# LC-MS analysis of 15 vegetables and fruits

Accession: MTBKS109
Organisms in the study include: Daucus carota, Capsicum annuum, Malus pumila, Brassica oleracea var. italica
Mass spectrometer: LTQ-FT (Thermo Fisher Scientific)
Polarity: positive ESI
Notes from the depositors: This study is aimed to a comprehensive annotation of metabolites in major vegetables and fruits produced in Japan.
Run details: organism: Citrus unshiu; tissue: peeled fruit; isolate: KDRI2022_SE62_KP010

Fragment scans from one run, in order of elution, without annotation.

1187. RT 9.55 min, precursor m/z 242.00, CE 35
182.88 19
195.88 11
200.86 50
213.82 3
218.82 6
223.86 100
241.83 8

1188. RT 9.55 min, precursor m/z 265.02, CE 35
225.86 100
243.72 20

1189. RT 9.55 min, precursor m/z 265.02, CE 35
224.07 12
224.90 100
242.82 20

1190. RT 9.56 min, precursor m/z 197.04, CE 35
104.91 8
122.92 6
140.98 5
150.91 100
152.85 25
154.01 5
154.94 13
155.92 62
167.08 4
168.00 7
168.88 31
173.97 7
175.10 8
176.60 30
179.08 51
185.53 30
188.94 8
191.39 12

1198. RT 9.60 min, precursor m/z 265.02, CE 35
225.82 100
243.73 19

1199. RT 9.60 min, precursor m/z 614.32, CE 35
500.87 3
539.97 4
567.85 100
568.92 15
583.80 3
584.66 6
585.40 39

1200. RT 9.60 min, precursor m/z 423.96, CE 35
308.93 10
310.01 23
310.95 15
327.89 4
328.90 6
377.80 4
382.95 100
400.48 23

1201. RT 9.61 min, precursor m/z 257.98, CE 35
198.92 100
211.99 15
215.00 3
216.87 66
229.89 5
234.92 7
239.94 33
257.97 6

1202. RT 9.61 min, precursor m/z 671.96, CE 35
443.97 4
556.80 42
557.83 100
558.87 5

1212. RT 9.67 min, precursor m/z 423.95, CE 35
308.97 11
309.95 38
310.89 12
327.89 6
377.14 3
382.96 100
399.80 4
400.58 21

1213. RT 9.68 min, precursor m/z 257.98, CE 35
198.91 100
210.98 5
211.96 7
213.96 4
216.92 33
234.76 5
240.03 19
243.39 3
245.72 3
257.93 5

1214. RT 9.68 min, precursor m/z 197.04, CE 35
104.88 23
119.01 13
139.04 6
150.92 100
152.93 34
154.94 18
155.93 84
158.81 16
168.93 32
173.73 20
175.03 15
176.62 19
179.05 55
180.03 13
185.27 9
186.07 7
187.07 11
188.17 12

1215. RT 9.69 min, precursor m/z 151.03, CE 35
109.83 100
127.85 5

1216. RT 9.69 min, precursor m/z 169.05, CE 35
127.84 100
145.89 7

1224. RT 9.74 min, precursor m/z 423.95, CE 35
308.91 16
309.95 43
310.94 11
327.14 5
327.90 8
382.95 100
400.00 5
400.67 20

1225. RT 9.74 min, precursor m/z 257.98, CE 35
198.88 100
211.97 18
214.08 5
214.91 5
215.80 3
216.88 49
229.98 4
234.67 8
239.82 38
242.86 6
257.96 11

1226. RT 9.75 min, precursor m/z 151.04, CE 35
109.82 100
127.81 5

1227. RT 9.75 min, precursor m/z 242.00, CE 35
170.90 4
183.18 14
183.88 51
185.01 3
196.94 18
198.89 19
201.00 6
201.88 45
214.99 17
224.95 100

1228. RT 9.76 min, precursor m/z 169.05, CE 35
127.91 100
145.90 6

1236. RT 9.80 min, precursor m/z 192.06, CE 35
83.89 21
119.11 20
136.13 15
147.87 46
149.14 9
150.03 12
150.90 84
160.01 19
163.05 25
164.00 100
168.79 55
171.08 25
172.17 42
174.20 14
175.09 29
179.94 28
181.06 18
183.68 17

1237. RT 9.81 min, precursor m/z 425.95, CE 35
198.96 9
310.91 8
311.99 15
312.95 100
329.81 10
330.70 11
379.26 3
380.01 3
384.88 59
402.48 14

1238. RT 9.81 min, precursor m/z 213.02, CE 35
148.97 64
150.92 4
154.87 23
165.01 9
166.96 52
168.85 19
169.89 21
170.99 16
172.20 9
182.88 45
184.93 35
185.80 7
195.02 100
197.99 4
200.90 8
201.64 5
203.12 8
212.79 15

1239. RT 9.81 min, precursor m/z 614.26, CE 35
499.92 4
567.86 100
584.58 9
585.36 35
586.86 3

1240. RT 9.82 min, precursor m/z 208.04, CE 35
92.98 7
126.19 9
130.17 5
130.97 20
146.99 10
147.90 11
149.99 14
162.10 6
164.09 17
166.87 100
178.13 7
182.14 7
185.05 49
190.11 23
192.92 9
194.26 20
196.85 14
199.05 10

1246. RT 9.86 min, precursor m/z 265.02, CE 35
223.88 100
241.82 18

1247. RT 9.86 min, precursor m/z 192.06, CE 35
84.17 59
84.95 13
111.25 24
119.05 49
128.85 15
146.16 12
148.04 53
150.03 15
150.97 24
156.06 49
164.91 15
169.02 20
170.95 34
172.16 18
173.08 17
174.13 19
174.90 29
183.03 100

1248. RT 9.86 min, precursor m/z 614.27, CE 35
214.92 3
500.00 3
567.90 100
584.97 22
585.65 18
586.75 4

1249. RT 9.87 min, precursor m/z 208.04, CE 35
83.84 19
120.66 12
126.04 15
131.08 13
134.91 6
146.16 9
161.88 19
163.86 72
166.93 73
180.15 41
184.97 39
186.76 13
190.10 100
191.97 5
195.40 39
198.83 22
203.01 7
207.94 15

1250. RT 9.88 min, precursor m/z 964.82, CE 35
735.88 18
849.45 61
850.72 100
851.70 7
868.77 47
869.96 28
886.01 7
940.86 54
942.19 17

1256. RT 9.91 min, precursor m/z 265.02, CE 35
223.87 100
241.70 18

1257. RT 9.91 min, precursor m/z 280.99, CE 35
235.06 5
239.89 100
252.98 6
257.66 5
263.20 12
265.10 7

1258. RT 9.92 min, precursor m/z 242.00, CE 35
182.87 17
195.96 11
200.84 100
213.98 3
218.77 13
223.89 55
241.88 5

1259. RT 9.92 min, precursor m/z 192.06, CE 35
83.96 17
108.82 50
118.20 26
119.13 34
131.05 42
134.72 23
136.03 52
146.12 44
149.97 64
150.98 89
152.23 66
156.12 100
162.94 19
164.08 19
168.65 85
173.87 70
176.37 100
179.60 68

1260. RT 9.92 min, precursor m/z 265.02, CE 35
224.07 13
224.89 100
242.71 20

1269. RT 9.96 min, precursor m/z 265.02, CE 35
223.85 100
241.78 19

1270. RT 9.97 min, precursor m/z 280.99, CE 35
235.11 3
239.86 100
257.63 4
263.18 3
264.15 5

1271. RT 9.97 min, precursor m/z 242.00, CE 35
182.92 10
195.97 5
200.82 59
218.68 6
223.88 100
241.87 7

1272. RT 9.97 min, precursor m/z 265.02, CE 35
225.84 100
243.79 20

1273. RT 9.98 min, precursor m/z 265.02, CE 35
224.80 100
242.65 22

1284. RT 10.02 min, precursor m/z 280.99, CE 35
239.80 100
257.58 5
263.17 6

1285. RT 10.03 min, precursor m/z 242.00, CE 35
182.92 25
195.97 9
200.01 6
200.96 100
213.84 4
218.69 12
223.84 65
241.78 8

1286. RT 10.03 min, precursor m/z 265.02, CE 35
224.00 12
224.92 100
242.86 21

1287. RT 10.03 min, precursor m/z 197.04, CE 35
104.75 6
109.00 7
110.97 5
125.02 6
136.86 6
141.00 6
150.88 100
152.97 60
154.87 15
155.89 73
169.01 26
173.88 18
175.93 11
176.61 18
179.05 40
180.00 51
185.61 6
187.52 14

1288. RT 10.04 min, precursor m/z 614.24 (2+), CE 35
214.91 5
500.01 4
567.87 100
584.47 8
585.39 39
586.77 3

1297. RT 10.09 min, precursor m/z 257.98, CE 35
198.94 100
212.01 6
216.85 57
234.81 17
235.58 3
239.78 22
248.24 4
257.89 5

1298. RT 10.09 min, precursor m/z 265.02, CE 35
225.85 100
243.72 19

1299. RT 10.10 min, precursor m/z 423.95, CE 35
309.09 11
310.08 32
311.02 14
327.56 3
350.97 5
377.40 7
378.26 3
382.94 100
395.62 4
396.86 4
400.51 22
405.08 4

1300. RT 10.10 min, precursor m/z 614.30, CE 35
500.12 7
500.97 5
567.88 100
568.96 16
584.69 15
585.68 25
586.91 7
605.85 5

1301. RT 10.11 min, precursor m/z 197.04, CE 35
84.49 15
105.00 13
108.98 10
119.03 11
125.95 9
141.09 19
150.94 100
152.97 40
155.89 87
167.01 11
168.93 43
174.10 23
176.61 19
178.99 65
180.13 78
185.60 15
188.44 19
194.47 9

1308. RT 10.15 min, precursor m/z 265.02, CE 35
225.88 100
243.84 18
258.47 5

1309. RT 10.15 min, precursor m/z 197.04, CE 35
104.88 35
109.02 9
119.08 13
126.89 11
137.02 9
140.05 11
148.61 10
150.88 100
152.82 37
154.90 9
155.87 63
168.92 31
175.28 9
179.04 57
180.07 69
186.86 8
188.10 35
190.61 10

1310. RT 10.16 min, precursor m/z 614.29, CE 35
307.59 4
323.37 8
484.14 4
498.94 7
500.34 9
501.09 6
521.46 6
538.09 4
567.89 100
568.67 32
569.35 3
572.18 6
584.79 8
585.41 32
586.31 8
593.45 6
595.92 13
596.58 6

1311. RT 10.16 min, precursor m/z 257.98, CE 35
129.01 8
198.85 91
200.22 6
211.97 12
213.70 18
214.95 7
215.89 12
216.90 100
222.08 8
229.25 16
230.06 15
234.76 26
239.10 23
240.01 33
246.30 5
248.81 8
251.78 10
257.83 5

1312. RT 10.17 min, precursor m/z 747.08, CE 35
380.26 4
483.06 17
508.73 19
590.44 14
601.72 24
613.23 65
633.28 17
657.19 46
658.78 17
678.65 8
700.86 100
718.30 61
719.19 13
723.90 12
728.77 20
730.17 5
737.86 19

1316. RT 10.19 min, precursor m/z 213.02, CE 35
111.00 3
124.98 4
126.98 5
149.01 29
152.97 3
155.02 13
157.13 4
166.87 82
168.92 6
171.00 11
171.92 20
177.15 4
182.92 35
185.08 17
194.94 100
200.91 16
204.01 8
213.10 5

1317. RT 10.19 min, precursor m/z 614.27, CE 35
359.54 6
371.12 21
452.36 8
500.04 9
500.91 24
525.74 10
566.19 14
567.43 32
568.12 100
569.16 8
572.99 13
578.53 10
584.70 28
585.94 9
588.08 15
595.98 7
597.15 11
601.05 15

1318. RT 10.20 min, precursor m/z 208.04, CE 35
132.86 6
133.98 10
138.08 6
145.95 8
150.91 9
151.94 16
161.99 5
163.02 5
163.97 7
165.91 8
166.92 100
180.05 12
184.87 21
187.06 28
189.97 39
193.63 6
198.76 20
201.73 8

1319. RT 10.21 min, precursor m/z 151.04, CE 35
109.85 100
127.85 5

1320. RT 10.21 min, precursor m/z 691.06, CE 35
430.04 15
446.99 12
566.85 43
575.01 27
616.52 19
617.18 15
634.45 100
635.84 48
640.72 96
644.94 57
646.02 40
667.43 22
672.73 93

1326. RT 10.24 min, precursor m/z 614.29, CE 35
214.97 11
371.03 17
416.59 5
432.16 24
485.07 28
499.83 45
507.37 23
537.71 64
540.75 5
567.93 100
569.08 21
585.41 42
586.44 40
588.01 21
591.14 9
592.49 57
604.94 38
